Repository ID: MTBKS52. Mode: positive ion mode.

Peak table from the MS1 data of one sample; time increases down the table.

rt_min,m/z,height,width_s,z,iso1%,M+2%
18.01,146.975,2.0e1,5,-,-,-
18.01,305.891,1.9e1,4,-,-,-
18.01,103.956,1.1e1,5,-,-,-
18.02,140.961,2.9e1,4,-,-,-
18.02,127.966,1.7e1,6,-,-,-
18.02,581.644,7.6e0,4,-,-,-
18.02,137.961,7.1e0,4,-,-,-
18.03,127.454,1.4e1,4,-,-,-
18.03,570.717,8.1e0,3,-,-,-
18.03,234.949,6.3e0,3,-,-,-
18.04,108.961,1.3e1,8,-,-,-
18.04,238.864,5.5e0,3,-,-,-
18.05,300.902,1.4e1,3,-,-,-
18.05,158.001,2.5e1,5,-,-,-
18.05,245.871,1.0e1,4,-,-,-
18.05,295.878,9.5e0,4,-,-,-
18.05,185.964,6.4e0,4,-,-,-
18.06,143.964,3.3e1,6,-,-,-
18.07,145.936,4.0e1,6,-,-,-
18.07,481.726,1.9e1,3,-,-,-
18.07,234.870,7.4e0,6,-,-,-
18.08,263.870,3.1e1,6,-,-,-
18.08,206.433,8.1e0,4,-,-,-
18.08,186.419,6.4e0,5,-,-,-
18.09,131.970,1.8e1,8,-,-,-
18.09,218.869,1.8e1,4,-,-,-
18.09,361.804,1.5e1,4,-,-,-
18.09,176.971,1.5e1,3,-,-,-
18.09,102.013,1.3e1,6,-,-,-
18.09,470.804,8.1e0,5,-,-,-
18.10,241.887,4.4e1,4,-,-,-
18.10,262.863,2.3e1,3,-,-,-
18.10,414.758,9.9e0,6,-,-,-
18.10,238.365,1.3e1,4,-,-,-
18.10,158.010,1.2e1,3,-,-,-
18.10,130.009,1.1e1,3,-,-,-
18.11,244.874,3.3e1,6,-,-,-
18.12,112.019,1.9e1,6,-,-,-
18.12,131.930,1.1e1,3,-,-,-
18.12,124.970,7.1e0,5,-,-,-
18.13,185.914,9.1e0,3,-,-,-
18.13,282.918,7.1e0,6,-,-,-
18.14,512.814,2.1e1,3,-,-,-
18.14,138.986,1.5e1,5,-,-,-
18.15,145.932,4.3e1,15,-,-,-
18.16,143.039,5.1e0,4,-,-,-
18.16,180.994,9.7e0,6,-,-,-
18.17,108.963,7.1e0,3,-,-,-
18.18,318.793,2.9e1,7,-,-,-
18.18,183.990,1.9e1,5,-,-,-
18.18,158.002,1.8e1,4,-,-,-
18.18,300.896,1.4e1,5,-,-,-
18.20,303.888,2.7e1,5,-,-,-
18.20,480.719,2.3e1,3,-,-,-
18.20,101.972,1.0e1,10,-,-,-
18.20,310.844,7.4e0,5,-,-,-
18.21,365.792,1.3e1,4,-,-,-
18.21,714.555,5.1e0,4,-,-,-
18.21,140.955,1.8e1,5,-,-,-
18.21,187.959,7.1e0,6,-,-,-
18.21,411.766,7.1e0,5,-,-,-
18.22,151.949,7.1e0,4,-,-,-
18.22,225.890,6.1e0,5,-,-,-
18.24,169.978,1.4e1,4,-,-,-
18.24,127.966,8.1e0,4,-,-,-
18.24,208.948,7.1e0,3,-,-,-
18.25,235.868,1.8e1,3,-,-,-
18.26,171.995,1.7e1,7,-,-,-
18.26,131.932,9.4e0,10,-,-,-
18.26,414.732,6.1e0,4,-,-,-
18.27,156.972,1.5e1,6,-,-,-
18.27,131.970,1.4e1,6,-,-,-
18.28,115.969,4.0e1,11,-,-,-
18.28,112.958,3.0e1,11,-,-,-
18.28,195.910,8.1e0,3,-,-,-
18.29,138.974,5.1e0,5,-,-,-
18.30,140.959,2.0e1,2,-,-,-
18.30,149.954,1.0e1,9,-,-,-
18.30,125.966,1.0e1,5,-,-,-
18.30,289.904,9.5e0,6,-,-,-
18.31,512.815,1.2e1,2,-,-,-
18.31,248.881,1.0e1,5,-,-,-
18.32,154.992,3.9e1,4,-,-,-
18.32,115.966,2.8e1,4,-,-,-
18.32,433.728,5.1e0,5,-,-,-
18.33,263.866,3.4e1,15,-,-,-
18.33,304.891,1.7e1,6,-,-,-
18.33,244.871,1.5e1,6,-,-,-
18.33,108.959,8.2e0,4,-,-,-
18.34,453.781,1.7e1,3,-,-,-
18.34,193.923,1.4e1,9,-,-,-
18.35,145.938,4.6e1,8,-,-,-
18.35,318.806,1.2e1,4,-,-,-
18.36,129.959,9.1e0,3,-,-,-
18.36,130.011,6.1e0,3,-,-,-
18.36,116.971,5.1e0,4,-,-,-
18.37,156.968,1.3e1,5,-,-,-
18.38,408.797,3.5e1,12,-,-,-
18.38,131.931,1.0e1,3,-,-,-
18.38,101.971,6.4e0,4,-,-,-
18.40,235.869,1.5e1,4,-,-,-
18.41,186.956,4.6e1,5,-,-,-
18.41,303.890,1.7e1,4,-,-,-
18.42,259.881,2.4e1,4,-,-,-
18.42,480.700,9.1e0,7,-,-,-
18.42,102.019,8.5e0,4,-,-,-
18.42,409.789,7.1e0,4,-,-,-
18.43,100.933,1.8e1,7,-,-,-
18.43,217.860,1.2e1,5,-,-,-
18.44,118.945,4.2e1,9,-,-,-
18.44,275.883,1.0e1,5,-,-,-
18.45,139.969,4.5e1,4,-,-,-
18.45,163.943,1.3e1,9,-,-,-
18.45,130.012,9.1e0,3,-,-,-
18.45,108.956,7.1e0,5,-,-,-
18.46,141.009,6.1e0,7,-,-,-
18.47,184.981,1.8e1,6,-,-,-
18.48,453.784,1.4e1,9,-,-,-
18.48,158.002,1.4e1,4,-,-,-
18.49,142.963,4.7e1,12,-,-,-
18.51,114.966,3.1e1,7,-,-,-
18.51,112.957,1.5e1,8,-,-,-
18.52,287.896,1.7e1,6,-,-,-
18.53,135.949,2.1e1,11,-,-,-
18.54,116.944,6.1e0,3,-,-,-
18.54,361.811,8.1e0,2,-,-,-
18.55,112.959,1.6e1,9,-,-,-
18.56,107.952,1.6e1,7,-,-,-
18.56,137.968,8.1e0,3,-,-,-
18.57,139.024,7.1e0,8,-,-,-
18.58,184.986,1.3e1,2,-,-,-
18.59,145.934,3.8e1,7,-,-,-
18.59,263.869,2.6e1,6,-,-,-
18.60,139.965,4.5e1,6,-,-,-
18.60,193.924,1.0e1,4,-,-,-
18.60,305.894,6.1e0,5,-,-,-
18.61,117.936,3.8e1,18,-,-,-
18.61,135.945,2.7e1,8,-,-,-
18.61,100.934,2.1e1,18,-,-,-
18.62,114.969,3.0e1,9,-,-,-
18.62,144.950,7.1e0,3,-,-,-
18.63,159.968,2.6e1,9,-,-,-
18.63,163.938,1.3e1,3,-,-,-
18.63,156.973,1.0e1,4,-,-,-
18.63,512.826,8.1e0,5,-,-,-
18.64,111.970,9.1e0,6,-,-,-
18.65,111.034,5.6e0,4,-,-,-
18.65,146.940,2.1e1,6,-,-,-
18.66,453.792,1.7e1,6,-,-,-
18.68,145.931,3.8e1,4,-,-,-
18.69,139.970,3.5e1,5,-,-,-
18.69,125.972,5.1e0,4,-,-,-
18.71,235.873,2.0e1,4,-,-,-
18.71,262.857,9.7e0,2,-,-,-
18.71,218.866,9.1e0,4,-,-,-
18.71,102.019,9.1e0,4,-,-,-
18.71,408.789,2.1e1,7,-,-,-
18.72,258.887,4.5e1,10,-,-,-
18.72,186.961,3.2e1,10,-,-,-
18.75,275.885,9.1e0,7,-,-,-
18.76,139.025,7.1e0,5,-,-,-
18.78,135.949,3.3e1,8,-,-,-
18.78,115.968,1.1e1,7,-,-,-
18.79,146.937,2.6e1,6,-,-,-
18.80,111.971,1.1e1,5,-,-,-
18.80,105.934,6.1e0,4,-,-,-
18.82,241.892,1.9e1,9,-,-,-
18.82,158.001,9.1e0,5,-,-,-
18.82,454.787,6.1e0,5,-,-,-
18.82,125.964,6.1e0,5,-,-,-
18.83,107.951,2.3e1,15,-,-,-
18.84,130.965,4.4e1,5,-,-,-
18.84,144.953,6.1e0,4,-,-,-
18.86,142.964,2.4e1,3,-,-,-
18.88,145.930,4.1e1,4,-,-,-
18.88,102.008,6.1e0,6,-,-,-
18.89,263.870,2.6e1,8,-,-,-
18.90,235.872,1.2e1,3,-,-,-
18.90,101.964,5.1e0,3,-,-,-
18.92,408.787,1.7e1,6,-,-,-
18.92,106.990,8.7e0,4,-,-,-
18.92,137.964,7.5e0,3,-,-,-
18.93,116.950,7.1e0,4,-,-,-
18.93,136.950,6.1e0,7,-,-,-
18.93,139.021,6.1e0,3,-,-,-
18.98,117.937,4.9e1,27,-,-,-
18.98,246.866,1.8e1,5,-,-,-
18.98,258.887,3.0e1,4,-,-,-
18.98,241.887,1.8e1,6,-,-,-
18.98,137.965,7.1e0,2,-,-,-
18.99,186.959,2.8e1,10,-,-,-
19.00,126.959,6.1e0,4,-,-,-
19.01,148.940,6.1e0,3,-,-,-
19.02,130.968,4.6e1,13,-,-,-
19.02,142.966,2.2e1,8,-,-,-
19.02,139.022,7.6e0,4,-,-,-
19.03,100.937,2.3e1,19,-,-,-
19.03,263.871,1.6e1,6,-,-,-
19.04,241.896,1.8e1,6,-,-,-
19.04,139.964,2.6e1,7,-,-,-
